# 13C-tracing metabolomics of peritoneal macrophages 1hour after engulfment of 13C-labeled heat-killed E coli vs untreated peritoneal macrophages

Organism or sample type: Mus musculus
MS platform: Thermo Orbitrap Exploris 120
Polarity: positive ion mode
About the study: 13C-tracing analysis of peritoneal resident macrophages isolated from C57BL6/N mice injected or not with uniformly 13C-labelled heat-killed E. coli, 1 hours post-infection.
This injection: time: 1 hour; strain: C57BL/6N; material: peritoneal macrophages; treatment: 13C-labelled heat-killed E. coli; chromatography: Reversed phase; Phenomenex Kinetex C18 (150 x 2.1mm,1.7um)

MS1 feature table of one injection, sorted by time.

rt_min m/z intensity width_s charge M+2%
3.62 136.087 2.9e5 1 - -
3.62 113.108 2.8e5 1 - -
3.62 95.061 2.1e5 1 - -
3.62 109.076 1.6e5 3 - -
3.62 175.097 6.9e4 4 - -
3.62 441.355 6.5e4 5 - -
3.65 101.035 5.0e5 2 - -
3.65 140.082 3.5e5 2 - -
3.65 80.948 6.6e4 8 - -
3.65 202.078 1.2e6 1 - -
3.65 772.526 1.9e5 34 - -
3.65 160.074 7.4e4 4 - -
3.66 99.056 1.2e6 2 - -
3.66 163.098 4.2e5 3 - -
3.66 728.521 2.4e5 7 1 -
3.66 161.082 2.0e5 3 - -
3.66 95.061 2.0e5 3 - -
3.66 179.093 1.3e5 4 - -
3.66 190.109 1.0e5 3 - -
3.66 148.087 8.4e4 4 - -
3.66 176.093 7.0e4 4 - -
3.66 200.093 6.1e4 4 - -
3.66 111.092 1.1e6 1 - -
3.66 101.071 9.5e5 2 - -
3.66 112.087 9.1e5 2 - -
3.66 153.113 8.6e5 3 - -
3.66 99.092 5.6e5 1 - -
3.66 122.071 5.6e5 2 - -
3.66 151.098 5.0e5 3 - -
3.66 167.129 4.8e5 2 - -
3.66 113.108 4.3e5 1 - -
3.66 138.103 3.9e5 2 - -
3.66 136.087 3.9e5 2 - -
3.66 123.079 3.7e5 2 - -
3.66 155.129 3.7e5 3 - -
3.66 165.113 3.3e5 3 - -
3.66 140.118 3.0e5 1 - -
3.66 169.145 2.9e5 2 - -
3.66 129.066 2.8e5 2 - -
3.66 70.065 2.8e5 2 - -
3.66 149.082 2.7e5 2 - -
3.66 131.082 2.7e5 1 - -
3.66 114.103 2.4e5 1 - -
3.66 125.107 2.4e5 1 - -
3.66 152.118 2.4e5 2 - -
3.66 101.108 2.3e5 2 - -
3.66 194.140 2.2e5 3 - -
3.66 192.124 2.1e5 2 - -
3.66 115.050 1.9e5 2 - -
3.66 181.145 1.8e5 4 - -
3.66 154.134 1.7e5 2 - -
3.66 142.134 1.7e5 1 - -
3.66 179.129 1.7e5 4 - -
3.66 98.072 1.6e5 2 - -
3.66 150.103 1.6e5 2 - -
3.66 109.076 1.6e5 4 - -
3.66 72.081 1.5e5 1 - -
3.66 142.098 1.4e5 2 - -
3.66 196.156 1.4e5 2 - -
3.66 119.082 1.3e5 4 - -
3.66 178.109 1.3e5 3 - -
3.66 115.087 1.2e5 4 - -
3.66 206.140 1.2e5 2 - -
3.66 137.082 1.1e5 2 - -
3.66 208.156 1.0e5 4 - -
3.66 139.123 9.7e4 3 - -
3.66 166.134 9.2e4 4 - -
3.66 170.092 9.1e4 2 - -
3.66 139.098 8.6e4 2 - -
3.66 108.068 8.5e4 4 - -
3.66 204.124 8.4e4 4 - -
3.66 188.093 8.3e4 3 - -
3.66 127.123 7.8e4 3 - -
3.66 138.066 7.8e4 5 - -
3.66 121.064 7.5e4 3 - -
3.66 183.160 7.2e4 4 - -
3.66 127.087 7.1e4 2 - -
3.66 135.079 6.7e4 3 - -
3.66 164.118 6.6e4 4 - -
3.66 742.573 6.6e4 5 - -
3.66 817.592 6.5e4 5 - -
3.66 235.167 6.3e4 2 - -
3.67 121.966 2.1e5 24 - -
3.67 144.138 1.7e5 4 - -
3.67 105.954 7.5e4 3 - -
3.67 116.144 6.0e5 8 - -
3.67 118.123 5.1e5 4 - -
3.67 103.956 1.1e5 16 - -
3.67 180.124 1.1e5 4 - -
3.67 146.154 1.1e5 4 - -
3.67 689.497 8.0e4 3 1 -
3.67 252.876 7.4e4 2 - -
3.67 320.864 6.6e4 3 - -
3.68 294.939 7.0e5 3 - -
3.68 116.107 5.0e5 4 1 -
3.68 216.923 3.1e5 4 - -
3.68 243.942 1.7e5 3 - -
3.68 850.555 1.5e5 8 1 -
3.68 218.920 9.6e4 4 - -
3.68 184.889 7.5e4 5 - -
3.68 143.154 7.2e4 3 - -
3.68 793.544 6.3e4 3 - -
3.68 702.864 6.1e4 1 - -
3.68 587.450 6.1e4 4 - -
3.68 362.926 7.8e5 3 1 -
3.68 430.914 7.0e5 2 1 -
3.68 141.139 3.2e5 3 - -
3.68 498.901 2.9e5 2 - -
3.68 107.967 1.4e5 10 - -
3.68 167.154 1.2e5 3 - -
3.68 352.898 1.0e5 2 - -
3.68 420.885 1.0e5 2 - -
3.68 233.151 6.4e4 4 - -
3.68 727.565 6.4e4 5 - -
3.68 378.900 6.2e4 2 - -
3.69 242.925 1.9e5 3 - -
3.69 566.889 1.7e5 2 - -
3.69 634.876 9.3e4 2 - -
3.69 89.116 9.2e4 6 - -
3.69 610.184 1.0e6 4 1 35
3.69 122.097 2.7e5 70 - -
3.69 131.082 2.5e5 1 - -
3.69 103.087 1.7e5 1 - -
3.69 107.061 1.7e5 2 - -
3.69 326.877 1.5e5 4 - -
3.69 96.068 1.4e5 2 - -
3.69 162.907 1.1e5 14 - -
3.69 86.097 8.6e4 4 - -
3.69 154.098 8.1e4 6 - -
3.69 379.916 6.4e4 2 - -
3.69 812.611 6.2e4 6 - -
3.69 69.045 7.9e5 38 - -
3.69 150.128 4.1e5 56 1 -
3.69 213.142 2.8e5 12 - -
3.69 201.232 1.3e5 2 - -
3.69 194.118 1.1e5 3 - -
3.69 105.043 1.1e5 4 - -
3.69 773.529 1.0e5 34 - -
3.69 876.571 8.3e4 4 - -
3.69 128.143 8.2e4 3 - -
3.69 834.526 7.2e4 3 - -
3.69 670.611 6.3e4 7 - -
3.70 173.201 8.5e5 2 1 -
3.70 158.096 1.6e5 88 - -
3.70 304.300 1.4e5 2 - -
3.70 230.248 1.1e5 1 - -
3.70 413.885 1.0e5 1 - -
3.70 345.897 9.8e4 2 - -
3.70 559.518 8.4e4 3 - -
3.70 317.903 6.8e4 2 - -
3.70 824.538 6.6e4 6 1 -
3.70 481.254 6.0e4 1 - -
3.70 164.143 5.8e4 19 - -
3.70 538.520 9.1e5 4 1 -
3.70 140.068 4.2e5 1 - -
3.70 830.568 8.7e4 6 - -
3.71 118.086 8.5e5 2 - -
3.71 73.089 7.5e5 1 - -
3.71 117.139 6.8e5 1 - -
3.71 224.988 4.9e5 1 - -
3.71 155.129 3.3e5 1 - -
3.71 149.023 3.0e5 2 - -
3.71 520.509 2.1e5 4 1 -
3.71 177.113 1.9e5 2 - -
3.71 804.552 1.9e5 5 - -
3.71 803.544 1.5e5 1 - -
3.71 454.293 1.4e5 1 - -
3.71 249.915 1.1e5 2 - -
3.71 284.331 9.3e4 1 - -
3.71 754.566 9.2e4 2 - -
3.71 771.575 9.1e4 2 - -
3.71 332.331 7.6e4 2 - -
3.71 763.601 7.2e4 2 - -
3.71 909.546 7.0e4 3 - -
3.71 798.599 6.3e4 2 - -
3.71 784.511 6.2e4 3 - -
3.71 783.572 7.0e5 9 - -
3.71 726.561 2.2e5 5 - -
3.71 222.954 2.2e5 1 - -
3.71 385.333 2.2e5 2 - -
3.71 815.693 1.2e5 2 - -
3.71 811.669 1.1e5 2 - -
3.71 732.610 1.0e5 1 - -
3.71 279.159 9.9e4 2 - -
3.71 382.927 9.5e4 1 - -
3.71 176.143 8.8e4 25 - -
3.71 748.614 6.7e4 2 - -
3.71 858.598 6.7e4 5 - -
3.71 730.576 6.6e4 1 - -
3.71 820.622 6.1e4 1 - -
3.72 750.544 6.0e5 4 1 -
3.72 407.346 4.8e5 6 - -
3.72 812.543 2.2e5 2 1 -
3.72 532.213 2.0e5 1 - -
3.72 836.544 1.7e5 2 - -
3.72 745.558 1.7e5 2 - -
3.72 791.562 1.6e5 2 - -
3.72 84.510 1.5e5 2 - -
3.72 812.617 1.3e5 2 - -
3.72 78.175 1.3e5 1 - -
3.72 807.572 1.3e5 6 - -
3.72 744.590 1.2e5 1 - -
3.72 728.559 1.1e5 3 - -
3.72 689.560 9.6e4 2 - -
3.72 570.356 9.4e4 2 - -
3.72 394.338 9.4e4 1 - -
3.72 799.670 8.9e4 1 - -
3.72 224.989 1.1e6 2 - -
3.72 182.962 9.4e5 2 - -
3.72 746.571 5.6e5 5 - -
3.72 398.340 5.3e5 2 - -
3.72 221.994 4.8e5 3 - -
3.72 752.560 4.3e5 4 - -
3.72 832.584 1.6e5 7 - -
3.73 265.132 8.9e5 1 2 -
3.73 383.789 6.6e5 1 2 -
3.73 102.553 6.0e5 2 - -
3.73 285.645 6.0e5 2 - -
3.73 444.257 4.0e5 6 - -
3.73 189.489 3.0e5 2 - -
3.73 436.304 2.8e5 1 - -
3.73 112.517 1.3e6 3 - -
3.73 133.530 1.3e6 2 - -
3.73 169.046 1.3e6 2 - -
3.73 114.558 1.2e6 2 - -
3.73 94.547 1.2e6 2 - -
3.73 145.954 1.1e6 3 - -
3.73 83.038 1.0e6 2 - -
3.73 354.932 8.8e5 2 - -
3.73 794.607 6.0e5 4 - -
3.73 177.981 5.6e5 1 - -
3.73 264.132 5.5e5 2 - -
3.73 401.761 5.3e5 5 - -
3.73 238.173 5.2e5 2 - -
3.73 255.939 5.2e5 3 - -
3.73 74.531 5.0e5 1 - -
3.73 83.039 4.4e5 2 - -
3.73 415.132 4.3e5 2 - -
3.73 313.929 3.7e5 6 - -
3.73 134.530 3.5e5 2 - -
3.73 125.038 3.4e5 2 - -
3.73 92.005 2.7e5 1 - -
3.73 374.105 2.7e5 1 - -
3.73 315.929 2.6e5 2 - -
3.73 412.294 2.2e5 2 - -
3.74 706.539 1.2e6 5 1 -
3.74 91.006 1.1e6 1 - -
3.74 83.536 1.0e6 3 - -
3.74 788.618 1.0e6 5 1 19
3.74 758.570 7.7e5 5 1 -
3.74 291.885 6.3e5 3 - -
3.74 296.966 6.1e5 2 - -
3.74 421.265 6.1e5 6 - -
3.74 69.994 6.1e5 3 - -
3.74 163.965 5.7e5 3 - -
3.74 763.606 5.6e5 3 - -
3.74 128.019 5.2e5 2 - -
3.74 419.249 5.1e5 5 - -
3.74 133.031 4.8e5 2 - -
3.74 132.032 4.4e5 3 - -
3.74 98.961 4.1e5 2 - -
3.74 334.912 3.9e5 1 - -
3.74 174.957 3.4e5 2 - -
3.74 291.890 3.2e5 1 - -
3.74 145.981 3.1e5 1 - -
3.74 720.554 2.8e5 2 - -
3.74 91.028 1.2e6 2 - -
3.74 327.919 1.0e6 2 - -
3.74 254.148 9.6e5 3 2 -
3.74 185.997 9.2e5 2 - -
3.74 113.518 8.5e5 3 - -
3.74 78.999 8.4e5 3 - -
3.74 163.491 7.9e5 2 - -
3.74 746.606 7.4e5 3 1 -
3.74 131.035 7.2e5 1 - -
3.74 187.981 6.8e5 2 - -
3.74 190.978 6.2e5 2 - -
3.74 174.999 5.7e5 3 - -
3.74 435.808 5.4e5 4 - -
3.74 307.900 5.3e5 2 - -
3.74 120.526 5.0e5 6 - -
3.74 242.011 4.6e5 3 - -
3.74 331.914 4.6e5 2 - -
3.74 101.011 4.6e5 4 - -
3.74 768.590 3.9e5 7 - -
3.74 92.006 3.8e5 1 - -
3.74 94.544 3.3e5 2 - -
3.74 79.997 3.3e5 2 - -
3.74 266.675 3.2e5 2 - -
3.74 152.047 3.2e5 2 - -
3.74 142.984 3.1e5 2 - -
3.74 806.569 2.9e5 6 - -
3.74 198.085 2.8e5 2 - -
3.74 290.887 2.7e5 2 - -
3.74 718.575 2.7e5 3 - -
3.74 341.924 2.5e5 4 - -
3.74 332.916 2.5e5 3 - -
3.74 286.892 1.2e6 2 - -
3.74 101.012 1.1e6 2 - -
3.74 92.503 1.0e6 3 - -
3.74 813.685 8.7e5 5 1 -
3.74 181.014 8.6e5 3 - -
3.74 354.136 8.6e5 3 - -
3.74 246.161 8.5e5 2 - -
3.74 130.035 8.4e5 2 - -
3.74 104.031 8.3e5 2 - -
3.74 157.988 7.8e5 2 - -
3.74 123.049 7.6e5 2 - -
3.74 184.485 7.1e5 3 - -
3.74 332.911 7.0e5 2 - -
3.74 399.266 6.6e5 2 - -
3.74 784.586 6.3e5 5 1 -
3.74 371.264 6.0e5 3 2 -
3.74 211.011 5.8e5 4 - -
3.74 401.747 5.7e5 4 - -
3.74 400.748 5.7e5 6 - -
3.74 102.533 5.4e5 3 - -
3.74 419.756 5.3e5 4 - -
3.74 82.022 5.3e5 3 - -
3.74 118.029 5.3e5 2 - -
3.74 412.777 5.3e5 2 - -
3.74 253.649 4.9e5 1 - -
3.74 208.015 4.6e5 3 - -
3.74 144.957 4.5e5 2 - -
3.74 385.754 4.1e5 2 - -
3.74 426.319 3.9e5 2 - -
3.74 183.010 3.9e5 3 - -
3.74 261.465 3.7e5 2 - -
3.74 131.055 3.5e5 2 - -
3.74 390.727 3.4e5 2 - -
3.74 77.500 3.3e5 2 - -
3.74 133.975 3.2e5 2 - -
3.74 433.807 3.0e5 2 - -
3.74 409.272 2.2e5 2 - -
3.75 119.528 1.2e6 3 - -
3.75 117.960 1.1e6 5 - -
3.75 110.542 1.1e6 2 - -
3.75 108.518 1.0e6 3 - -
3.75 158.972 9.6e5 2 - -
3.75 312.943 8.9e5 2 - -
3.75 154.486 8.8e5 2 - -
3.75 133.033 8.5e5 2 - -
3.75 91.009 7.9e5 1 - -
3.75 79.018 6.1e5 3 - -
3.75 154.993 6.1e5 2 - -
3.75 471.747 5.4e5 5 2 -
3.75 391.778 5.4e5 2 2 -
3.75 101.010 5.3e5 2 - -
3.75 139.018 4.9e5 2 - -
3.75 480.721 4.6e5 5 - -
3.75 402.263 4.5e5 1 - -
3.75 428.269 4.5e5 5 - -
3.75 131.022 4.3e5 6 - -
3.75 204.020 3.9e5 2 - -
3.75 352.793 3.5e5 4 - -
3.75 105.520 3.3e5 2 - -
3.75 281.651 3.1e5 2 - -
3.75 420.266 2.9e5 2 - -
3.75 747.574 2.5e5 4 - -
3.75 162.967 2.1e5 1 - -
3.75 766.574 2.0e5 4 - -
3.75 435.306 6.9e5 4 - -
3.75 140.991 6.5e5 3 - -
3.75 407.258 5.8e5 2 - -
3.75 119.514 5.8e5 4 - -
3.75 182.979 4.8e5 3 - -
3.75 398.842 4.0e5 5 - -
3.75 103.032 3.4e5 2 - -
3.75 208.039 2.7e5 2 - -
3.75 164.994 2.7e5 2 - -
3.76 70.013 9.8e5 3 - -
3.76 786.890 8.9e5 2 2 -
3.76 287.633 5.8e5 1 - -
3.76 402.735 5.1e5 6 - -
3.76 421.227 3.7e5 2 - -
3.76 392.780 3.5e5 1 - -
3.76 154.986 3.2e5 2 - -
3.76 508.376 3.0e5 2 - -
3.76 410.762 2.5e5 2 - -
3.76 418.748 8.4e5 4 - -
3.76 406.748 7.2e5 5 - -
3.76 352.291 6.9e5 6 - -
3.76 133.033 5.2e5 3 - -
3.76 520.340 2.8e5 1 - -
3.76 414.780 2.7e5 2 - -
3.76 129.524 2.6e5 2 - -
3.77 131.035 8.1e5 2 - -
3.77 119.515 4.9e5 4 - -
3.77 131.023 4.7e5 4 - -
3.77 441.811 4.6e5 5 - -
3.77 431.756 4.5e5 4 - -
3.77 401.768 3.3e5 3 - -
3.77 794.887 2.9e5 2 - -
3.77 67.996 2.6e5 8 - -
3.77 422.743 8.2e5 3 - -
3.77 415.763 6.6e5 5 - -
3.77 379.251 6.5e5 5 - -
3.77 421.735 5.8e5 6 - -
3.77 424.766 5.6e5 1 - -
3.77 790.559 5.4e5 6 - -
